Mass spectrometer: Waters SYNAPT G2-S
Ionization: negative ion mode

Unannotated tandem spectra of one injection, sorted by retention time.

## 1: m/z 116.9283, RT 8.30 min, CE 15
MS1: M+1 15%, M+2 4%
    53.916[18]
    99.926[100]
    116.926[29]
    116.930[22]

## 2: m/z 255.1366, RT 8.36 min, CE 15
    100.929[26]
    116.930[100]
    125.025[36]
    146.937[78]

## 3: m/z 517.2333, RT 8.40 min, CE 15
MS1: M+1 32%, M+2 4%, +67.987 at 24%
    112.984[100]
    116.930[49]
    197.244[39]
    233.032[49]
    391.310[51]
    449.248[56]
    450.245[61]
    450.256[44]
    451.255[37]
    473.275[68]
    475.096[37]

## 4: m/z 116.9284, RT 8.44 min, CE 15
    72.979[14]
    81.019[25]
    99.925[100]
    100.933[18]
    101.049[13]
    101.869[11]
    101.923[13]
    112.865[13]
    116.930[24]

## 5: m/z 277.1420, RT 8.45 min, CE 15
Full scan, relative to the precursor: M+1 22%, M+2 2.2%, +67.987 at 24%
    96.962[100]
    121.027[42]
    147.009[51]
    203.140[47]
    205.104[37]
    217.853[31]
    247.869[51]

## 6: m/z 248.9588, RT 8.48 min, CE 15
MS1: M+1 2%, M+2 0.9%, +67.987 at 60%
    72.913[57]
    99.927[94]
    118.903[86]
    183.066[47]
    184.002[100]

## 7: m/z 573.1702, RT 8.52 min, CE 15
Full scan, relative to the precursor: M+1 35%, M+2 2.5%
    50.061[6]
    135.117[5]
    242.979[16]
    245.091[4]
    330.195[5]
    431.009[5]
    458.447[5]
    479.181[6]
    479.189[15]
    508.247[8]
    509.202[19]
    510.207[21]
    550.107[12]
    573.170[100]

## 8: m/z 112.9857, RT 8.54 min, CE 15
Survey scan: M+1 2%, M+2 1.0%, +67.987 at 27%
    62.479[35]
    82.725[28]
    99.924[100]
    99.929[33]
    100.115[32]

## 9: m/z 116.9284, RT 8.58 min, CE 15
    56.907[7]
    61.948[15]
    99.926[100]
    101.924[5]
    116.928[27]

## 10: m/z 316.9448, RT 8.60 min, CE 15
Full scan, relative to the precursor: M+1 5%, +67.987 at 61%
    96.960[68]
    110.952[51]
    112.983[100]
    117.056[62]
    197.902[54]
    199.847[41]
    201.844[38]
    216.993[59]
    228.894[81]
    271.217[54]
    273.143[43]

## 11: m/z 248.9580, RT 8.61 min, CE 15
    96.959[52]
    130.039[100]

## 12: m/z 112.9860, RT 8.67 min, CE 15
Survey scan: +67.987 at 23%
    99.927[100]

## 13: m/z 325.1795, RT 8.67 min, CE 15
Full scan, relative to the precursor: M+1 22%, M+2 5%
    119.051[9]
    170.000[7]
    183.013[100]
    184.017[11]
    184.022[14]
    185.014[6]
    193.117[9]
    194.883[5]
    241.065[8]
    255.217[7]
    264.965[8]
    283.229[11]
    315.385[8]
    325.182[71]

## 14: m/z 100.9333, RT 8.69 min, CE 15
    99.927[100]

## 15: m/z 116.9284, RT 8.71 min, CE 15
    61.906[13]
    71.914[12]
    83.990[10]
    99.926[100]
    116.929[10]

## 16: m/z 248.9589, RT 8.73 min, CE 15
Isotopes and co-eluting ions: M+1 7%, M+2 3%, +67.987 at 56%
    135.032[52]
    151.074[33]
    159.892[100]
    185.003[100]
    206.854[33]

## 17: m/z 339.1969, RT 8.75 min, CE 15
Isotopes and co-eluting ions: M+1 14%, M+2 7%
    119.049[11]
    120.052[13]
    137.014[9]
    146.932[14]
    180.999[16]
    183.012[69]
    184.011[24]
    192.987[12]
    229.039[11]
    252.990[10]
    253.234[11]
    297.243[11]
    320.233[12]
    339.197[100]

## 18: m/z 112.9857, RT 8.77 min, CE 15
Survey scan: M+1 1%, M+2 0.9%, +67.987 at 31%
    70.072[45]
    79.942[42]
    81.051[32]
    89.958[60]
    94.044[36]
    97.931[28]
    99.927[100]

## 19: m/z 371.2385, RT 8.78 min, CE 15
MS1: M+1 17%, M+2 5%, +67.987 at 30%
    102.956[4]
    116.929[4]
    174.861[4]
    188.870[8]
    199.171[4]
    200.848[4]
    238.833[10]
    251.222[5]
    297.238[24]
    312.767[4]
    315.250[100]
    316.253[12]
    317.261[12]
    337.723[4]

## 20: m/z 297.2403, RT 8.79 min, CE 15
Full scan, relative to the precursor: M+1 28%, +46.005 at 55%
    94.980[30]
    99.000[35]
    102.042[62]
    183.011[56]
    183.137[43]
    184.017[43]
    185.008[40]
    197.025[37]
    230.070[29]
    233.191[30]
    235.888[76]
    255.191[100]
    279.230[29]
    279.820[29]

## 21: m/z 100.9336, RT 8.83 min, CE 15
    63.861[100]

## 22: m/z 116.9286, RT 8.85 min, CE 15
    68.036[7]
    88.980[18]
    91.883[11]
    99.926[100]
    100.105[24]
    100.929[29]
    113.980[16]
    116.927[36]

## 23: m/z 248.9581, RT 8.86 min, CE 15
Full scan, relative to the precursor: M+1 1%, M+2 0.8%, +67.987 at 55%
    70.907[61]
    137.011[86]
    149.892[61]
    164.033[54]
    221.118[64]
    234.834[100]

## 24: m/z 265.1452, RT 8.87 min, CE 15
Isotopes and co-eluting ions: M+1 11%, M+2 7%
    96.960[100]
    118.900[24]
    140.010[15]
    147.894[9]
    265.145[65]

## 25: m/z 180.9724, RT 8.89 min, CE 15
    106.286[100]
    162.888[58]

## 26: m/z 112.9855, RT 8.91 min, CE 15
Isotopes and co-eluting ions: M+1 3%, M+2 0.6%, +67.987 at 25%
    52.032[60]
    83.095[69]
    97.098[40]
    99.926[100]
    100.126[37]

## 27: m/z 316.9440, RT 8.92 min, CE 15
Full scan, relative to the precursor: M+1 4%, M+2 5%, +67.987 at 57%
    116.924[95]
    136.893[90]
    186.119[90]
    207.093[86]
    280.008[100]

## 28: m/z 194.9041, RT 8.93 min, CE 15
    99.925[12]
    118.927[24]
    132.901[14]
    150.914[18]
    159.892[100]
    161.889[10]
    164.967[16]
    176.896[78]
    177.891[21]

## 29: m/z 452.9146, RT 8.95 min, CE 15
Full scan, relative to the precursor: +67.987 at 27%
    112.985[47]
    116.928[45]
    137.911[62]
    146.941[43]
    205.833[43]
    206.896[100]
    259.814[62]
    274.885[62]
    320.069[43]
    327.798[43]
    341.807[45]
    373.218[98]
    409.238[64]
    435.299[88]

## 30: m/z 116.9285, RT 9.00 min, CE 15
    59.528[17]
    82.853[18]
    99.927[100]
    100.113[22]
    116.928[48]
